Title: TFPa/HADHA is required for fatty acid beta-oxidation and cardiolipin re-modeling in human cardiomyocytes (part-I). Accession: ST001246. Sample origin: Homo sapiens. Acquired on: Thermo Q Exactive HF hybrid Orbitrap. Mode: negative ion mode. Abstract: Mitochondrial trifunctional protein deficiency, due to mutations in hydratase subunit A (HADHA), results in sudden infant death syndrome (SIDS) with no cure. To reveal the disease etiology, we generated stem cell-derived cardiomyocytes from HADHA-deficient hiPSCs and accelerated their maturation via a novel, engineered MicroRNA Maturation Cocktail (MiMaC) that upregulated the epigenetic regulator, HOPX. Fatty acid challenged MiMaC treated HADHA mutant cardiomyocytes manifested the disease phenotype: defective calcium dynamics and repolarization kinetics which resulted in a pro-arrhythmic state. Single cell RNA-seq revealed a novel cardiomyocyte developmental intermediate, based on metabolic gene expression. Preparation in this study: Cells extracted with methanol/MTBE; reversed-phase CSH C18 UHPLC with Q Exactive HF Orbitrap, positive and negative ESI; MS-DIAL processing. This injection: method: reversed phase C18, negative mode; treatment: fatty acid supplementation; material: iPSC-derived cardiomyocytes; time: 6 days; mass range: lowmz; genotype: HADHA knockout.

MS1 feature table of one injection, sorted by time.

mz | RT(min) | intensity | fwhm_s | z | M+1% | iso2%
862.5473 | 4.17 | 1.3e5 | 2 | - | - | -
383.1746 | 4.17 | 1.2e5 | 5 | - | - | -
127.0001 | 4.18 | 1.0e6 | 42 | - | - | -
212.0210 | 4.18 | 6.3e5 | 6 | 1 | 9 | -
501.3802 | 4.18 | 5.1e5 | 3 | - | - | -
393.2957 | 4.18 | 3.1e5 | 4 | - | - | -
212.9261 | 4.18 | 2.2e5 | 5 | - | - | -
103.0431 | 4.18 | 1.5e5 | 3 | - | - | -
672.4165 | 4.18 | 1.5e5 | 4 | - | - | -
379.2686 | 4.18 | 1.3e5 | 3 | - | - | -
134.0712 | 4.18 | 1.2e5 | 4 | - | - | -
367.2441 | 4.19 | 9.7e5 | 10 | - | - | -
930.3532 | 4.19 | 5.9e5 | 4 | 1 | 60 | 19
112.9844 | 4.19 | 2.5e5 | 22 | - | - | -
119.9458 | 4.19 | 2.4e5 | 4 | - | - | -
339.3268 | 4.19 | 2.2e5 | 4 | - | - | -
414.1689 | 4.19 | 2.1e5 | 3 | - | - | -
829.5236 | 4.19 | 2.1e5 | 4 | 1 | 42 | -
451.3097 | 4.19 | 1.4e5 | 2 | - | - | -
451.4157 | 4.19 | 1.2e5 | 3 | - | - | -
117.9274 | 4.19 | 1.2e5 | 9 | - | - | -
394.2631 | 4.20 | 5.7e5 | 11 | 1 | 27 | -
369.2410 | 4.20 | 3.5e5 | 9 | 1 | 28 | -
766.5039 | 4.20 | 2.9e5 | 5 | 1 | 47 | -
141.0522 | 4.20 | 1.8e5 | 3 | - | - | -
434.3383 | 4.20 | 1.7e5 | 4 | - | - | -
160.9729 | 4.20 | 1.6e5 | 9 | - | - | -
586.3280 | 4.20 | 1.4e5 | 4 | - | - | -
212.0164 | 4.21 | 6.8e5 | 2 | - | - | -
843.5403 | 4.21 | 5.6e5 | 3 | 1 | 47 | -
871.5349 | 4.21 | 5.0e5 | 3 | 1 | 48 | 19
142.0192 | 4.21 | 2.7e5 | 95 | - | - | -
445.3690 | 4.21 | 4.3e5 | 3 | - | - | -
208.3532 | 4.21 | 1.6e5 | 3 | - | - | -
215.8978 | 4.21 | 1.6e5 | 22 | - | - | -
446.3741 | 4.22 | 2.6e5 | 3 | - | - | -
1179.7382 | 4.23 | 7.8e5 | 3 | 1 | 76 | 24
771.5194 | 4.23 | 7.2e5 | 4 | 1 | 57 | -
139.0059 | 4.23 | 3.5e5 | 5 | - | - | -
508.3499 | 4.23 | 1.7e5 | 13 | - | - | -
967.5540 | 4.23 | 1.4e5 | 2 | 1 | 36 | -
793.5230 | 4.23 | 1.4e5 | 6 | - | - | -
339.1999 | 4.23 | 1.2e5 | 6 | - | - | -
193.3836 | 4.24 | 3.8e5 | 4 | - | - | -
193.3893 | 4.24 | 1.9e5 | 4 | - | - | -
193.6345 | 4.24 | 1.6e5 | 3 | - | - | -
116.9333 | 4.24 | 1.2e5 | 12 | - | - | -
855.5380 | 4.25 | 6.7e5 | 4 | 1 | 51 | -
841.5227 | 4.25 | 3.3e5 | 3 | - | - | -
792.5192 | 4.25 | 2.5e5 | 5 | - | - | -
311.1688 | 4.25 | 1.8e5 | 6 | - | - | -
937.5417 | 4.25 | 1.4e5 | 5 | - | - | -
212.0967 | 4.26 | 2.1e5 | 5 | - | - | -
869.5561 | 4.27 | 8.1e5 | 4 | 1 | 57 | 16
136.8905 | 4.27 | 3.7e5 | 6 | - | - | -
831.4934 | 4.27 | 2.2e5 | 4 | 1 | 54 | -
135.8937 | 4.27 | 1.2e5 | 4 | - | - | -
762.5304 | 4.27 | 4.4e5 | 5 | 1 | 52 | 10
811.5513 | 4.27 | 2.8e5 | 3 | - | - | -
114.9350 | 4.27 | 2.5e5 | 6 | - | - | -
895.5714 | 4.27 | 1.2e5 | 3 | - | - | -
842.5260 | 4.27 | 1.2e5 | 4 | - | - | -
159.0666 | 4.28 | 2.1e5 | 11 | - | - | -
212.0556 | 4.29 | 2.5e5 | 21 | - | - | -
129.0546 | 4.29 | 1.2e5 | 2 | - | - | -
417.3375 | 4.30 | 2.1e5 | 3 | - | - | -
481.3309 | 4.30 | 1.7e5 | 6 | - | - | -
156.0557 | 4.30 | 1.8e5 | 16 | - | - | -
146.9649 | 4.31 | 3.8e5 | 6 | - | - | -
941.5388 | 4.31 | 2.0e5 | 3 | 1 | 50 | -
212.0171 | 4.32 | 8.1e5 | 7 | - | - | -
208.3537 | 4.32 | 1.4e5 | 5 | - | - | -
747.5670 | 4.34 | 3.8e5 | 3 | 1 | 47 | -
733.5511 | 4.34 | 1.4e5 | 2 | - | - | -
909.5514 | 4.34 | 2.6e5 | 4 | 1 | 56 | -
811.5299 | 4.35 | 3.6e5 | 6 | - | - | -
856.5333 | 4.35 | 1.3e5 | 1 | - | - | -
823.5516 | 4.36 | 2.5e5 | 3 | - | - | -
114.9351 | 4.36 | 2.2e5 | 5 | - | - | -
211.2274 | 4.36 | 1.9e5 | 16 | - | - | -
145.0508 | 4.36 | 1.9e5 | 16 | - | - | -
764.5012 | 4.36 | 1.4e5 | 2 | 1 | 24 | -
779.5938 | 4.36 | 1.3e5 | 2 | - | - | -
521.3850 | 4.37 | 2.8e5 | 4 | 1 | 39 | -
302.0886 | 4.37 | 2.5e5 | 18 | - | - | -
710.4782 | 4.37 | 2.1e5 | 3 | 1 | 49 | -
122.0348 | 4.37 | 2.0e5 | 7 | - | - | -
508.3743 | 4.37 | 1.7e5 | 3 | - | - | -
139.0059 | 4.38 | 3.7e5 | 16 | - | - | -
116.0242 | 4.38 | 2.2e5 | 18 | - | - | -
120.0555 | 4.39 | 4.2e5 | 22 | - | - | -
212.0552 | 4.39 | 2.2e5 | 4 | - | - | -
272.0962 | 4.39 | 1.2e5 | 7 | - | - | -
838.5622 | 4.39 | 9.2e5 | 5 | 1 | 53 | 19
212.1286 | 4.39 | 6.3e5 | 5 | - | - | -
824.5481 | 4.39 | 4.1e5 | 5 | 1 | 49 | -
917.5393 | 4.39 | 3.4e5 | 3 | 1 | 67 | -
734.4997 | 4.39 | 2.9e5 | 4 | 1 | 55 | -
856.5100 | 4.39 | 2.5e5 | 3 | 1 | 50 | -
903.5232 | 4.39 | 1.5e5 | 2 | - | - | -
893.4924 | 4.39 | 1.4e5 | 2 | - | - | -
695.4667 | 4.39 | 1.3e5 | 4 | - | - | -
208.8839 | 4.39 | 1.2e5 | 3 | - | - | -
134.8935 | 4.40 | 1.0e6 | 4 | - | - | -
136.8905 | 4.40 | 2.6e5 | 4 | - | - | -
967.5546 | 4.42 | 6.1e5 | 6 | 1 | 61 | 22
953.5382 | 4.42 | 2.2e5 | 7 | 1 | 39 | -
311.1689 | 4.42 | 1.8e5 | 10 | - | - | -
288.0307 | 4.42 | 1.7e5 | 11 | - | - | -
658.4004 | 4.42 | 1.4e5 | 4 | - | - | -
539.4794 | 4.43 | 3.6e5 | 4 | 1 | 35 | -
212.0554 | 4.43 | 2.2e5 | 6 | - | - | -
525.4637 | 4.43 | 2.2e5 | 5 | 1 | 46 | -
158.9382 | 4.43 | 1.3e5 | 3 | - | - | -
212.1331 | 4.44 | 7.3e5 | 2 | - | - | -
212.0488 | 4.44 | 1.5e5 | 4 | - | - | -
221.3877 | 4.45 | 7.7e5 | 4 | 2 | 16 | -
221.6386 | 4.45 | 3.7e5 | 5 | - | - | -
777.5781 | 4.45 | 3.0e5 | 4 | 1 | 55 | -
221.6455 | 4.45 | 2.1e5 | 4 | - | - | -
212.0967 | 4.45 | 1.5e5 | 18 | - | - | -
221.3946 | 4.46 | 3.9e5 | 5 | - | - | -
325.1842 | 4.46 | 2.8e5 | 52 | - | - | -
341.1277 | 4.46 | 1.2e5 | 7 | - | - | -
703.5522 | 4.47 | 1.6e5 | 3 | - | - | -
434.3384 | 4.47 | 1.5e5 | 3 | - | - | -
255.0727 | 4.47 | 1.5e5 | 7 | - | - | -
344.1355 | 4.48 | 7.9e5 | 16 | - | - | -
839.5653 | 4.48 | 7.8e5 | 3 | - | - | -
507.3728 | 4.48 | 5.9e5 | 14 | - | - | -
824.5469 | 4.48 | 3.4e5 | 4 | - | - | -
465.4313 | 4.48 | 1.9e5 | 4 | - | - | -
477.3437 | 4.48 | 1.5e5 | 4 | - | - | -
155.0703 | 4.48 | 1.4e5 | 3 | - | - | -
211.2303 | 4.48 | 1.4e5 | 4 | - | - | -
494.3607 | 4.48 | 1.3e5 | 7 | - | - | -
445.3536 | 4.48 | 1.3e5 | 5 | - | - | -
850.5618 | 4.49 | 3.5e5 | 3 | 1 | 56 | -
672.4162 | 4.49 | 1.9e5 | 9 | - | - | -
465.3266 | 4.49 | 1.9e5 | 10 | - | - | -
671.4670 | 4.49 | 1.6e5 | 8 | - | - | -
821.4294 | 4.49 | 1.2e5 | 3 | - | - | -
304.2463 | 4.49 | 1.8e5 | 5 | - | - | -
345.1378 | 4.50 | 1.6e5 | 7 | - | - | -
801.5500 | 4.50 | 1.5e5 | 4 | - | - | -
156.0557 | 4.50 | 1.4e5 | 15 | - | - | -
847.4445 | 4.51 | 1.0e6 | 4 | 1 | 53 | -
825.5675 | 4.51 | 7.7e5 | 4 | - | - | -
832.5122 | 4.51 | 2.3e5 | 4 | 1 | 43 | -
829.5234 | 4.51 | 1.8e5 | 3 | 1 | 47 | -
445.3691 | 4.51 | 1.8e5 | 2 | - | - | -
186.8797 | 4.51 | 1.5e5 | 3 | - | - | -
212.1320 | 4.52 | 8.4e5 | 6 | - | - | -
215.8965 | 4.52 | 1.6e5 | 19 | - | - | -
943.5544 | 4.52 | 1.4e5 | 2 | - | - | -
212.0590 | 4.53 | 4.4e5 | 14 | - | - | -
240.0585 | 4.53 | 2.9e5 | 3 | - | - | -
297.0471 | 4.53 | 1.3e5 | 3 | - | - | -
223.0279 | 4.54 | 7.3e5 | 3 | - | - | -
165.0400 | 4.54 | 6.1e5 | 3 | - | - | -
878.2179 | 4.54 | 2.7e5 | 3 | 1 | 73 | 42
877.2166 | 4.54 | 2.7e5 | 3 | - | - | -
508.3759 | 4.54 | 2.2e5 | 7 | - | - | -
212.9276 | 4.54 | 1.8e5 | 7 | - | - | -
849.4504 | 4.54 | 1.7e5 | 3 | - | - | -
473.2825 | 4.54 | 1.5e5 | 3 | - | - | -
134.8935 | 4.54 | 8.1e5 | 4 | - | - | -
858.5279 | 4.54 | 3.7e5 | 5 | 1 | 69 | -
116.0242 | 4.54 | 2.2e5 | 16 | - | - | -
241.0562 | 4.54 | 2.0e5 | 3 | - | - | -
171.1018 | 4.54 | 1.5e5 | 9 | - | - | -
145.0508 | 4.54 | 1.4e5 | 4 | - | - | -
493.3592 | 4.55 | 3.8e5 | 14 | - | - | -
794.5354 | 4.55 | 2.0e5 | 5 | 1 | 79 | -
908.5658 | 4.55 | 1.3e5 | 3 | 1 | 90 | -
577.4151 | 4.55 | 1.3e5 | 9 | - | - | -
212.0152 | 4.56 | 6.3e5 | 6 | - | - | -
845.5565 | 4.56 | 2.5e5 | 3 | 1 | 50 | -
211.2265 | 4.56 | 1.9e5 | 6 | - | - | -
171.0666 | 4.56 | 1.4e5 | 6 | - | - | -
420.3232 | 4.56 | 1.3e5 | 7 | - | - | -
816.5329 | 4.56 | 1.3e5 | 2 | 1 | 76 | -
871.5722 | 4.57 | 5.8e5 | 5 | - | - | -
114.9350 | 4.57 | 1.9e5 | 11 | - | - | -
135.0348 | 4.57 | 1.6e5 | 40 | - | - | -
272.0962 | 4.57 | 1.5e5 | 12 | - | - | -
208.3531 | 4.57 | 1.6e5 | 16 | - | - | -
128.0342 | 4.57 | 1.5e5 | 4 | - | - | -
736.4939 | 4.58 | 5.8e5 | 3 | 1 | 36 | -
808.5132 | 4.58 | 4.1e5 | 3 | 1 | 58 | -
873.5483 | 4.58 | 4.0e5 | 4 | 1 | 56 | -
136.8905 | 4.58 | 3.7e5 | 4 | - | - | -
394.2631 | 4.58 | 3.1e5 | 4 | 1 | 15 | -
118.0035 | 4.58 | 1.9e5 | 31 | - | - | -
712.4934 | 4.58 | 1.5e5 | 7 | - | - | -
303.2331 | 4.58 | 1.4e5 | 4 | - | - | -
202.9868 | 4.58 | 1.3e5 | 4 | - | - | -
797.5351 | 4.59 | 7.8e5 | 3 | 1 | 47 | -
872.5753 | 4.59 | 4.2e5 | 5 | - | - | -
808.5724 | 4.59 | 3.4e5 | 3 | 1 | 39 | -
122.0348 | 4.59 | 2.1e5 | 19 | - | - | -
121.0395 | 4.59 | 1.7e5 | 9 | - | - | -
146.0237 | 4.59 | 1.4e5 | 3 | - | - | -
212.1285 | 4.60 | 8.2e5 | 5 | - | - | -
739.5377 | 4.61 | 1.5e5 | 3 | - | - | -
212.0558 | 4.61 | 2.1e5 | 14 | - | - | -
212.1001 | 4.61 | 1.4e5 | 8 | - | - | -
353.3426 | 4.62 | 9.7e5 | 4 | 1 | 28 | -
737.5384 | 4.63 | 4.6e5 | 5 | 1 | 40 | -
897.5885 | 4.63 | 2.1e5 | 4 | 1 | 59 | -
616.4718 | 4.63 | 1.3e5 | 3 | - | - | -
687.5419 | 4.64 | 9.4e5 | 4 | 1 | 48 | -
816.5684 | 4.64 | 3.4e5 | 4 | - | - | -
190.3955 | 4.64 | 3.4e5 | 4 | - | - | -
824.5469 | 4.64 | 2.4e5 | 7 | - | - | -
190.4011 | 4.64 | 2.0e5 | 4 | - | - | -
190.6465 | 4.64 | 1.7e5 | 4 | - | - | -
789.5455 | 4.64 | 3.6e5 | 7 | - | - | -
843.5859 | 4.64 | 3.2e5 | 5 | 1 | 52 | -
801.5507 | 4.64 | 2.9e5 | 3 | - | - | -
821.5561 | 4.64 | 2.3e5 | 4 | - | - | -
212.1317 | 4.65 | 7.7e5 | 7 | - | - | -
829.5704 | 4.65 | 3.0e5 | 6 | 1 | 51 | -
808.5717 | 4.66 | 1.4e5 | 2 | - | - | -
212.0193 | 4.68 | 8.0e5 | 2 | - | - | -
969.5700 | 4.68 | 1.9e5 | 2 | - | - | -
212.9273 | 4.68 | 1.5e5 | 4 | - | - | -
303.2330 | 4.68 | 1.5e5 | 9 | - | - | -
345.1375 | 4.68 | 1.2e5 | 3 | - | - | -
212.0651 | 4.68 | 8.7e5 | 31 | - | - | -
121.0283 | 4.68 | 1.5e5 | 3 | - | - | -
136.8905 | 4.69 | 6.5e5 | 2 | - | - | -
139.0057 | 4.69 | 3.8e5 | 5 | - | - | -
114.9350 | 4.69 | 1.9e5 | 7 | - | - | -
282.2521 | 4.69 | 1.3e5 | 9 | - | - | -
199.1700 | 4.69 | 1.2e5 | 3 | - | - | -
133.0396 | 4.69 | 1.2e5 | 3 | - | - | -
212.0152 | 4.70 | 6.1e5 | 2 | - | - | -
298.1299 | 4.70 | 3.5e5 | 16 | - | - | -
619.4623 | 4.70 | 2.1e5 | 2 | - | - | -
383.1746 | 4.70 | 1.9e5 | 4 | - | - | -
255.0726 | 4.70 | 1.8e5 | 3 | - | - | -
294.1795 | 4.70 | 1.3e5 | 9 | - | - | -
220.0198 | 4.71 | 5.5e5 | 5 | - | - | -
122.9683 | 4.71 | 3.5e5 | 5 | - | - | -
164.0456 | 4.71 | 3.1e5 | 10 | - | - | -
359.1534 | 4.71 | 2.9e5 | 13 | - | - | -
473.2825 | 4.71 | 1.9e5 | 6 | - | - | -
417.3224 | 4.71 | 1.7e5 | 14 | - | - | -
533.4064 | 4.71 | 1.6e5 | 7 | - | - | -
211.2267 | 4.71 | 1.5e5 | 6 | - | - | -
126.3439 | 4.71 | 1.3e5 | 6 | - | - | -
899.5650 | 4.72 | 8.9e5 | 3 | 1 | 46 | -
799.5508 | 4.72 | 7.7e5 | 5 | 1 | 80 | -
740.5016 | 4.72 | 6.3e5 | 4 | 1 | 48 | 35
221.8916 | 4.72 | 6.0e5 | 3 | - | - | -
869.5564 | 4.72 | 4.6e5 | 2 | 1 | 33 | -
864.5762 | 4.72 | 4.6e5 | 4 | 1 | 36 | -
156.9800 | 4.72 | 4.0e5 | 6 | - | - | -
297.1529 | 4.72 | 3.5e5 | 4 | - | - | -
265.1480 | 4.72 | 3.4e5 | 4 | - | - | -
866.5925 | 4.72 | 3.3e5 | 5 | - | - | -
222.1428 | 4.72 | 3.2e5 | 3 | - | - | -
508.3500 | 4.72 | 2.8e5 | 5 | - | - | -
481.3308 | 4.72 | 2.8e5 | 2 | - | - | -
221.8983 | 4.72 | 2.7e5 | 2 | - | - | -
312.1721 | 4.72 | 2.6e5 | 4 | - | - | -
226.0903 | 4.72 | 2.5e5 | 5 | - | - | -
875.5689 | 4.72 | 2.3e5 | 3 | - | - | -
912.4709 | 4.72 | 2.3e5 | 2 | - | - | -
852.5768 | 4.72 | 2.2e5 | 4 | - | - | -
340.2032 | 4.72 | 2.2e5 | 4 | - | - | -
749.5344 | 4.72 | 2.2e5 | 3 | - | - | -
850.5607 | 4.72 | 2.1e5 | 5 | - | - | -
222.1489 | 4.72 | 1.9e5 | 3 | - | - | -
821.5546 | 4.72 | 8.7e5 | 3 | 1 | 49 | -
824.5462 | 4.72 | 4.6e5 | 3 | - | - | -
209.1368 | 4.72 | 1.5e5 | 3 | - | - | -
820.5493 | 4.73 | 1.0e6 | 4 | - | - | -
203.1425 | 4.73 | 7.8e5 | 3 | - | - | -
212.0900 | 4.73 | 4.1e5 | 76 | - | - | -
692.5248 | 4.73 | 4.1e5 | 3 | - | - | -
203.3932 | 4.73 | 3.8e5 | 2 | - | - | -
808.5129 | 4.73 | 1.9e5 | 5 | - | - | -
203.6385 | 4.73 | 1.4e5 | 3 | - | - | -
166.9829 | 4.73 | 1.4e5 | 5 | - | - | -
768.5575 | 4.74 | 9.9e5 | 3 | 1 | 32 | -
773.5819 | 4.74 | 9.4e5 | 3 | 1 | 56 | -
203.3871 | 4.74 | 7.9e5 | 3 | - | - | -
184.0428 | 4.74 | 7.9e5 | 4 | - | - | -
847.5717 | 4.74 | 7.4e5 | 3 | 1 | 53 | -
735.5199 | 4.74 | 6.9e5 | 3 | 1 | 38 | -
752.5339 | 4.74 | 5.7e5 | 4 | 1 | 23 | -
672.4162 | 4.74 | 3.1e5 | 6 | - | - | -
784.5151 | 4.74 | 3.0e5 | 4 | - | - | -
805.5521 | 4.74 | 3.0e5 | 2 | - | - | -
697.4819 | 4.74 | 3.0e5 | 3 | - | - | -
723.5003 | 4.74 | 2.7e5 | 3 | - | - | -
763.5493 | 4.74 | 2.3e5 | 4 | - | - | -
293.1759 | 4.75 | 9.1e5 | 12 | - | - | -
373.3143 | 4.75 | 6.3e5 | 2 | - | - | -
722.5060 | 4.75 | 4.5e5 | 3 | - | - | -
117.9274 | 4.75 | 4.2e5 | 3 | - | - | -
748.5220 | 4.75 | 4.1e5 | 3 | - | - | -
101.5098 | 4.75 | 4.1e5 | 2 | - | - | -
269.0883 | 4.75 | 3.8e5 | 16 | - | - | -
671.4672 | 4.75 | 3.3e5 | 3 | 1 | 45 | -
112.9844 | 4.75 | 3.3e5 | 3 | - | - | -
445.3536 | 4.75 | 3.2e5 | 5 | - | - | -
166.0321 | 4.75 | 2.6e5 | 5 | - | - | -
101.6215 | 4.75 | 2.0e5 | 3 | - | - | -
230.0487 | 4.75 | 3.7e5 | 6 | - | - | -
827.5774 | 4.75 | 3.0e5 | 2 | - | - | -
286.1116 | 4.75 | 2.3e5 | 9 | - | - | -
128.0342 | 4.75 | 2.3e5 | 4 | - | - | -
202.9867 | 4.75 | 2.2e5 | 3 | - | - | -
681.5097 | 4.75 | 2.0e5 | 4 | - | - | -
159.9746 | 4.76 | 8.4e5 | 6 | - | - | -
101.9325 | 4.76 | 7.9e5 | 6 | - | - | -
767.5232 | 4.76 | 3.6e5 | 5 | 1 | 79 | -
588.4769 | 4.76 | 3.5e5 | 2 | - | - | -
577.4152 | 4.76 | 2.3e5 | 6 | - | - | -
288.0308 | 4.76 | 1.8e5 | 16 | - | - | -
222.0167 | 4.76 | 1.7e5 | 5 | - | - | -
212.0966 | 4.76 | 1.5e5 | 8 | - | - | -
766.5162 | 4.77 | 3.8e5 | 3 | - | - | -
615.4957 | 4.77 | 2.8e5 | 2 | - | - | -
102.9307 | 4.77 | 2.5e5 | 2 | - | - | -
146.9649 | 4.77 | 2.1e5 | 2 | - | - | -
133.0131 | 4.77 | 1.5e5 | 7 | - | - | -
212.0155 | 4.78 | 7.0e5 | 2 | - | - | -
136.8905 | 4.78 | 5.0e5 | 3 | - | - | -
212.0590 | 4.78 | 4.3e5 | 93 | - | - | -
493.3597 | 4.78 | 3.1e5 | 5 | - | - | -
155.0704 | 4.78 | 1.7e5 | 5 | - | - | -
145.0509 | 4.78 | 1.4e5 | 4 | - | - | -
106.0398 | 4.79 | 4.3e5 | 11 | - | - | -
858.5498 | 4.79 | 2.1e5 | 2 | 1 | 43 | -
198.0587 | 4.79 | 1.6e5 | 6 | - | - | -
777.5532 | 4.79 | 9.8e5 | 8 | 1 | 29 | -
344.1355 | 4.79 | 6.2e5 | 4 | 1 | 19 | -
302.0885 | 4.79 | 2.0e5 | 4 | - | - | -
107.0238 | 4.79 | 1.6e5 | 22 | - | - | -
156.0557 | 4.79 | 1.6e5 | 3 | - | - | -
120.0555 | 4.80 | 3.7e5 | 12 | - | - | -
132.0556 | 4.80 | 3.0e5 | 7 | - | - | -
121.0395 | 4.80 | 1.8e5 | 8 | - | - | -
272.0962 | 4.80 | 1.4e5 | 5 | - | - | -
136.0505 | 4.80 | 1.3e5 | 3 | - | - | -
115.0753 | 4.80 | 1.3e5 | 8 | - | - | -
146.0237 | 4.80 | 1.2e5 | 9 | - | - | -
215.9003 | 4.81 | 1.4e5 | 7 | - | - | -
121.0283 | 4.81 | 1.3e5 | 4 | - | - | -
208.3507 | 4.82 | 1.5e5 | 15 | - | - | -
749.5823 | 4.82 | 1.3e5 | 4 | - | - | -
908.5648 | 4.82 | 1.4e5 | 4 | 1 | 33 | -
763.5988 | 4.83 | 8.6e5 | 4 | 1 | 36 | 12
915.5892 | 4.83 | 4.6e5 | 4 | - | - | -
766.5384 | 4.83 | 3.2e5 | 2 | - | - | -
221.8916 | 4.83 | 3.1e5 | 4 | - | - | -
210.1442 | 4.83 | 3.0e5 | 4 | - | - | -
554.4792 | 4.83 | 2.2e5 | 3 | - | - | -
222.1426 | 4.83 | 1.7e5 | 3 | - | - | -
221.8984 | 4.83 | 1.7e5 | 3 | - | - | -
568.4952 | 4.84 | 4.1e5 | 3 | 1 | 46 | -
922.5807 | 4.84 | 1.6e5 | 4 | 1 | 32 | -
816.5333 | 4.84 | 1.4e5 | 4 | 1 | 73 | -
210.1505 | 4.84 | 1.4e5 | 4 | - | - | -
210.3953 | 4.84 | 1.3e5 | 3 | - | - | -
662.4773 | 4.84 | 1.2e5 | 3 | - | - | -
212.0497 | 4.84 | 1.2e5 | 9 | - | - | -
701.5132 | 4.86 | 3.0e5 | 4 | 1 | 48 | -
212.0523 | 4.86 | 1.8e5 | 7 | - | - | -
239.0952 | 4.86 | 1.3e5 | 5 | - | - | -
788.5236 | 4.87 | 7.6e5 | 4 | 1 | 48 | -
758.5793 | 4.88 | 3.0e5 | 3 | 1 | 44 | -
211.2287 | 4.88 | 2.1e5 | 3 | - | - | -
212.9254 | 4.88 | 1.9e5 | 3 | - | - | -
212.1311 | 4.89 | 8.0e5 | 11 | 1 | 7 | -
116.0242 | 4.89 | 2.2e5 | 16 | - | - | -
212.0167 | 4.90 | 8.3e5 | 5 | - | - | -
215.8979 | 4.91 | 1.6e5 | 4 | - | - | -
793.5379 | 4.92 | 1.2e5 | 4 | - | - | -
688.4932 | 4.92 | 8.0e5 | 3 | 1 | 37 | 16
708.4978 | 4.92 | 2.9e5 | 2 | 1 | 41 | -
898.5797 | 4.92 | 1.9e5 | 5 | 1 | 75 | -
816.1508 | 4.92 | 1.2e5 | 3 | - | - | -
722.5137 | 4.93 | 3.0e5 | 2 | - | - | -
594.5111 | 4.94 | 6.8e5 | 4 | 1 | 42 | -
762.5309 | 4.94 | 6.2e5 | 4 | 1 | 35 | -
796.5515 | 4.94 | 4.5e5 | 2 | 1 | 38 | -
204.1442 | 4.94 | 4.2e5 | 4 | - | - | -
775.5975 | 4.94 | 4.1e5 | 3 | 1 | 56 | -
742.5389 | 4.94 | 3.4e5 | 4 | 1 | 50 | -
580.4950 | 4.94 | 3.2e5 | 3 | 1 | 53 | -
772.5299 | 4.94 | 2.8e5 | 3 | 1 | 53 | -
204.1503 | 4.94 | 2.3e5 | 4 | - | - | -
570.4661 | 4.94 | 2.3e5 | 2 | - | - | -
673.4813 | 4.94 | 2.2e5 | 3 | - | - | -
792.5326 | 4.94 | 2.2e5 | 4 | - | - | -
